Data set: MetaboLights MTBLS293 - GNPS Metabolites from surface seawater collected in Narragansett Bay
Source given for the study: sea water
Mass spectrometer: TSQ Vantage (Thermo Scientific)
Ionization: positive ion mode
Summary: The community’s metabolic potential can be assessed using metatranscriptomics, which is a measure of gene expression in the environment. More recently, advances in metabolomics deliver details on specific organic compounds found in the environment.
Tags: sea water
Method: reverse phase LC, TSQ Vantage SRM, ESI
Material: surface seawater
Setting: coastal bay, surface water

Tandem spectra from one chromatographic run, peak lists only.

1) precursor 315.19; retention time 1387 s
strong (>30%): 297.123 187.042
medium (5-30%): 287.232 283.206 273.001 269.249 263.198 261.181 259.042 251.143 241.215 219.752 199.060 185.053 167.183 99.112
weak (<5%): 300.318 281.002 265.098 255.274 193.241 147.081

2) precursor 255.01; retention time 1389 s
strong (>30%): 237.163 219.115 213.058
medium (5-30%): 236.149 234.120 227.073 224.136 222.977 214.058 209.040 205.191 199.236 197.136 195.010 181.163 173.088 172.058 171.164 169.169 130.152 123.131 100.105

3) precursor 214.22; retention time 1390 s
strong (>30%): 130.097
medium (5-30%): 172.833 158.193
weak (<5%): 197.231 195.773 186.966 186.235 172.127 136.127 128.014 85.032 84.121

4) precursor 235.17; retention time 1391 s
strong (>30%): 179.034
medium (5-30%): 220.170 218.128 217.133 207.017 193.841 192.928 189.012 131.071 129.034 123.095 104.868
weak (<5%): 205.029 197.252 182.166 176.920 175.949 165.051 156.982 152.111 108.987 106.014

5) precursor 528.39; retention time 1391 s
strong (>30%): 519.762 511.095 459.263
medium (5-30%): 519.039 510.102 480.361 471.323 470.549 468.908 457.031 444.286 380.306 361.286 342.881 319.226 317.207 309.308 258.216 219.201 210.153 189.053
weak (<5%): 482.526

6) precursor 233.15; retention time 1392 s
strong (>30%): 217.207 215.009 190.952 151.069
medium (5-30%): 218.094 215.890 212.225 204.799 201.216 191.950 186.972 177.177 172.956 166.919 163.152 161.200 130.996 94.899
weak (<5%): 203.130 189.216 188.197 165.028

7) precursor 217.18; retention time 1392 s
strong (>30%): 200.156 199.073 189.204 185.098 175.829 174.953 157.139 72.926
medium (5-30%): 201.854 190.237 171.170 161.128 144.854 143.036 135.129 134.041 133.132 127.156 122.948 120.111 83.089 80.969

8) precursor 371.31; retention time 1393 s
strong (>30%): 353.278 258.909 240.953 146.972
medium (5-30%): 354.358 352.269 350.832 331.172 329.344 315.014 313.242 273.118 220.110 161.013 128.906 110.961
weak (<5%): 327.257 325.228 292.894 265.223 260.243 243.106

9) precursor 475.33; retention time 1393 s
strong (>30%): 457.409 446.452 429.375 414.336 308.286
medium (5-30%): 467.052 458.398 439.475 432.347 431.100 417.678 415.307 413.131 406.900 397.449 394.426 389.177 368.652 346.241 317.957 317.327 304.236

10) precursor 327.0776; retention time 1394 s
strong (>30%): 310.165 252.043 233.972 232.975 230.101 229.032 216.045 215.028 154.060
medium (5-30%): 311.072 309.262 300.236 292.154 291.357 251.081 231.232 228.135 213.214 203.244 172.130 171.081 152.999

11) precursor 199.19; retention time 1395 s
strong (>30%): 181.079
medium (5-30%): 171.035 167.211 163.172 157.935 157.055 153.197 135.142 128.991 121.035 111.014 108.089 107.072 100.074 98.118 97.098 83.983 83.018 80.901 72.029 69.897 69.067

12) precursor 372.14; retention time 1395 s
strong (>30%): 327.054 259.089 146.930
medium (5-30%): 363.211 354.109 353.101 339.213 331.275 330.699 290.116 273.246 266.052 260.145 257.049 240.894 198.143 195.083 128.946
weak (<5%): 313.290 311.227 295.312 110.999

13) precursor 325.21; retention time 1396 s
strong (>30%): 269.149
medium (5-30%): 307.281 268.095
weak (<5%): 307.994 297.176 279.283 265.201 257.011 254.977 252.870 243.045 237.288 213.057 195.982 185.180

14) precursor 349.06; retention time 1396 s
strong (>30%): 331.160 313.147 290.188
medium (5-30%): 337.315 332.262 321.205 320.018 318.033 305.295 303.315 291.186 285.073 277.033 265.983 263.233 250.227 246.927 213.133 199.196 197.040 170.015 148.958

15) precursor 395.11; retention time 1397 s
strong (>30%): 377.410 375.938 362.939 357.831 353.426 351.102 349.214 275.218 253.853 214.086
medium (5-30%): 367.420 343.869 338.232 335.006 311.198 301.714 289.203 264.329 241.017 226.115 182.837 133.991

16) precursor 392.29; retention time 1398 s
strong (>30%): 149.920 148.985
medium (5-30%): 374.322 360.068 279.983 279.029 168.000 166.979
weak (<5%): 378.025 374.993 367.680 356.157 338.179 334.711 310.173 298.291 274.840 261.732 255.009 229.063 186.098 169.890

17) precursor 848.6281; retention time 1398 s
strong (>30%): 831.147 766.479 671.367 592.401
medium (5-30%): 829.715 712.123 406.111

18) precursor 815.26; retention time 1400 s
strong (>30%): 797.218 760.418 754.601 379.143
medium (5-30%): 755.445 678.608 601.237 587.087 565.631 500.359 489.583

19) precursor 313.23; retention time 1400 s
strong (>30%): 295.173 281.202 271.727
medium (5-30%): 294.336 273.994 271.145 269.302 263.162 257.191 255.029 252.972 243.301 239.183 235.271 232.106 227.154 199.074 187.153 167.055 149.084
weak (<5%): 225.279 147.009

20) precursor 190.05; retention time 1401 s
strong (>30%): 148.934
medium (5-30%): 175.155 173.131 171.904 162.192 144.970 131.932 119.050
weak (<5%): 188.195 158.048 147.022 144.080 129.965

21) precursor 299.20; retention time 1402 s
strong (>30%): 281.158 263.124 256.937 239.235
medium (5-30%): 271.189 258.028 255.261 252.885 243.195 229.041 225.034 221.055 199.247 185.089 179.173 173.097 171.077 157.045 147.029 144.964 128.889
weak (<5%): 195.193

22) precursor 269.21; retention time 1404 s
strong (>30%): 251.136
medium (5-30%): 155.010 106.919
weak (<5%): 252.048 241.125 237.260 229.053 225.249 222.919 221.857 211.237 209.164 193.094 191.227 187.090 163.178 159.092 122.996 120.865 109.064 95.049 80.923

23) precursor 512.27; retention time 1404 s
strong (>30%): 495.138 459.261 377.083 321.080 298.906
medium (5-30%): 494.167 493.361 482.008 476.678 466.538 413.417 385.003 350.416 346.040 328.787 325.122 275.000 243.283 175.145
weak (<5%): 391.083 217.000

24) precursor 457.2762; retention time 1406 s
strong (>30%): 369.330 313.162
medium (5-30%): 447.912 439.488 438.913 438.400 425.256 411.952 411.155 410.481 401.199 399.336 370.378 340.839 321.655 321.084 314.060 306.170 295.361 230.152 183.210
weak (<5%): 331.278

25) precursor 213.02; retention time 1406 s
strong (>30%): 170.044
medium (5-30%): 195.042 194.094 184.978 171.934 171.112 166.840 152.148 118.965
weak (<5%): 198.122 192.947 177.164 163.100 157.107 144.950 131.098 130.137 107.073 94.904 93.944 87.921 65.071

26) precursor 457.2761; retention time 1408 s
strong (>30%): 369.194 313.203
medium (5-30%): 439.191 370.183 315.348 314.195
weak (<5%): 449.422 441.424 414.012 400.871 394.225 390.701 376.324 308.260 307.213 299.032 243.244 212.970 185.206

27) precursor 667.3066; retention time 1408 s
strong (>30%): 649.081 648.221 622.318 607.462 537.173 507.279
medium (5-30%): 630.824 608.526 605.381 598.783 423.341 419.205 390.130 377.416 277.203
weak (<5%): 552.917 495.083

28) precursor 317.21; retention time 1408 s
strong (>30%): 299.145 261.311 154.978
medium (5-30%): 300.117 281.272 271.114 253.134 243.127 229.236 221.974 203.027 200.972 194.856 181.130 173.140 149.045 141.136
weak (<5%): 275.808 259.098 230.932 163.205 161.137

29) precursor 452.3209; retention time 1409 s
strong (>30%): 436.064 435.010 318.187 317.154
medium (5-30%): 411.269 145.070
weak (<5%): 444.369 434.070 417.225 403.064 378.966 377.173 370.696 274.019 146.073

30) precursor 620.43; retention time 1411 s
strong (>30%): 603.152
medium (5-30%): 602.497 584.038 562.797 549.468 543.136 539.380 525.904 505.303 475.018 449.466 364.754 220.865
weak (<5%): 507.155 458.430 428.924 384.247 321.311 303.284 287.084 269.010 265.222
